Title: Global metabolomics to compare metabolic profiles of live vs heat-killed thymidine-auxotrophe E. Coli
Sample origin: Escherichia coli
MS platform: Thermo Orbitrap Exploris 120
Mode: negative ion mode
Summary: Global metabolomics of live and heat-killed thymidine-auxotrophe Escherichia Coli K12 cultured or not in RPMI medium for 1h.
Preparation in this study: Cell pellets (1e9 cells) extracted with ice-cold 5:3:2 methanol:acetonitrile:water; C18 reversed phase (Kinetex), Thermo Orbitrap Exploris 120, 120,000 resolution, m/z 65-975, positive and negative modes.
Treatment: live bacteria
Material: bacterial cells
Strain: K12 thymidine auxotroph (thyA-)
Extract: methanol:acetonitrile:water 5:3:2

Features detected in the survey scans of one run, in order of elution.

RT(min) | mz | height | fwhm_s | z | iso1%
1.79 | 241.574 | 1.9e5 | 1 | - | -
1.79 | 342.001 | 1.8e5 | 5 | - | -
1.79 | 289.129 | 1.4e5 | 3 | - | -
1.79 | 171.066 | 1.3e5 | 2 | - | -
1.79 | 247.072 | 1.2e5 | 2 | - | -
1.79 | 483.152 | 1.1e5 | 2 | - | -
1.79 | 331.140 | 9.4e4 | 7 | - | -
1.79 | 255.124 | 8.7e4 | 5 | - | -
1.79 | 329.161 | 8.6e4 | 4 | - | -
1.79 | 229.108 | 6.9e4 | 10 | - | -
1.79 | 230.986 | 6.7e4 | 1 | - | -
1.79 | 330.974 | 6.4e4 | 6 | - | -
1.79 | 356.017 | 6.4e4 | 5 | - | -
1.79 | 165.837 | 6.8e5 | 14 | - | -
1.79 | 185.118 | 6.6e5 | 5 | 1 | 16
1.79 | 301.041 | 4.6e5 | 5 | - | -
1.79 | 363.060 | 4.1e5 | 4 | 1 | 16
1.79 | 447.187 | 2.8e5 | 1 | - | -
1.79 | 245.139 | 2.4e5 | 2 | - | -
1.79 | 380.051 | 2.0e5 | 4 | - | -
1.79 | 288.083 | 1.5e5 | 2 | - | -
1.79 | 281.143 | 1.3e5 | 2 | - | -
1.79 | 317.124 | 1.1e5 | 2 | - | -
1.79 | 253.047 | 1.1e5 | 1 | - | -
1.79 | 289.166 | 1.1e5 | 4 | - | -
1.79 | 99.045 | 1.1e5 | 12 | - | -
1.79 | 190.859 | 1.0e5 | 9 | - | -
1.79 | 269.140 | 9.6e4 | 10 | - | -
1.79 | 98.025 | 8.4e4 | 13 | - | -
1.79 | 229.067 | 8.2e4 | 3 | - | -
1.79 | 441.198 | 6.9e4 | 1 | - | -
1.79 | 189.077 | 6.8e4 | 3 | - | -
1.79 | 272.992 | 6.3e4 | 3 | - | -
1.79 | 303.073 | 6.1e4 | 2 | - | -
1.80 | 355.029 | 5.8e5 | 4 | - | -
1.80 | 300.044 | 5.7e5 | 4 | 1 | 15
1.80 | 173.118 | 3.4e5 | 5 | - | -
1.80 | 106.041 | 3.3e5 | 3 | - | -
1.80 | 167.834 | 2.6e5 | 11 | - | -
1.80 | 151.040 | 1.5e5 | 8 | - | -
1.80 | 241.108 | 1.3e5 | 4 | - | -
1.80 | 409.988 | 7.6e4 | 5 | - | -
1.80 | 305.124 | 6.5e4 | 3 | - | -
1.80 | 242.070 | 6.4e4 | 1 | - | -
1.80 | 163.840 | 6.5e5 | 14 | - | -
1.80 | 249.078 | 3.8e5 | 2 | 2 | 24
1.80 | 519.149 | 1.9e5 | 2 | - | -
1.80 | 171.832 | 1.7e5 | 4 | - | -
1.80 | 354.031 | 1.4e5 | 4 | - | -
1.80 | 359.974 | 1.1e5 | 6 | - | -
1.80 | 174.956 | 1.1e5 | 11 | - | -
1.80 | 363.166 | 7.1e4 | 3 | - | -
1.80 | 337.008 | 6.8e4 | 5 | - | -
1.80 | 291.145 | 6.3e4 | 5 | - | -
1.80 | 199.098 | 6.1e4 | 9 | - | -
1.81 | 497.168 | 5.8e5 | 2 | 1 | 29
1.81 | 302.073 | 4.7e5 | 5 | - | -
1.81 | 89.024 | 3.2e5 | 22 | - | -
1.81 | 102.957 | 2.3e5 | 17 | - | -
1.81 | 434.991 | 1.8e5 | 2 | - | -
1.81 | 406.130 | 1.6e5 | 5 | - | -
1.81 | 347.047 | 1.4e5 | 8 | - | -
1.81 | 257.139 | 1.4e5 | 5 | - | -
1.81 | 259.155 | 1.4e5 | 4 | - | -
1.81 | 436.988 | 1.2e5 | 3 | - | -
1.81 | 192.856 | 1.0e5 | 7 | - | -
1.81 | 288.079 | 9.4e4 | 6 | - | -
1.81 | 268.983 | 9.2e4 | 1 | - | -
1.81 | 303.145 | 8.8e4 | 8 | - | -
1.81 | 179.071 | 8.4e4 | 9 | - | -
1.81 | 355.018 | 8.0e4 | 6 | - | -
1.81 | 377.076 | 6.8e4 | 5 | - | -
1.81 | 205.109 | 6.6e4 | 5 | - | -
1.81 | 267.073 | 7.0e5 | 5 | 1 | 11
1.81 | 377.022 | 5.3e5 | 5 | 1 | 20
1.81 | 257.103 | 3.8e5 | 4 | - | -
1.81 | 301.166 | 2.7e5 | 2 | - | -
1.81 | 149.061 | 2.6e5 | 3 | - | -
1.81 | 367.032 | 2.2e5 | 4 | - | -
1.81 | 351.052 | 1.7e5 | 6 | - | -
1.81 | 317.161 | 1.6e5 | 4 | - | -
1.81 | 100.934 | 1.4e5 | 16 | - | -
1.81 | 331.972 | 1.3e5 | 5 | - | -
1.81 | 365.940 | 1.2e5 | 7 | - | -
1.81 | 265.093 | 1.0e5 | 6 | - | -
1.81 | 357.025 | 8.7e4 | 5 | - | -
1.81 | 356.028 | 8.5e4 | 3 | - | -
1.81 | 408.990 | 8.2e4 | 4 | - | -
1.81 | 641.091 | 8.1e4 | 10 | - | -
1.81 | 313.166 | 7.0e4 | 3 | - | -
1.81 | 87.045 | 6.9e4 | 8 | - | -
1.81 | 375.042 | 6.8e4 | 6 | - | -
1.82 | 255.088 | 3.9e5 | 2 | 2 | 29
1.82 | 259.192 | 2.1e5 | 1 | - | -
1.82 | 222.067 | 1.1e5 | 5 | - | -
1.82 | 357.003 | 9.1e4 | 4 | - | -
1.82 | 223.064 | 8.3e4 | 5 | - | -
1.82 | 209.085 | 7.2e4 | 2 | - | -
1.82 | 343.125 | 6.8e4 | 5 | - | -
1.82 | 71.271 | 6.7e4 | 4 | - | -
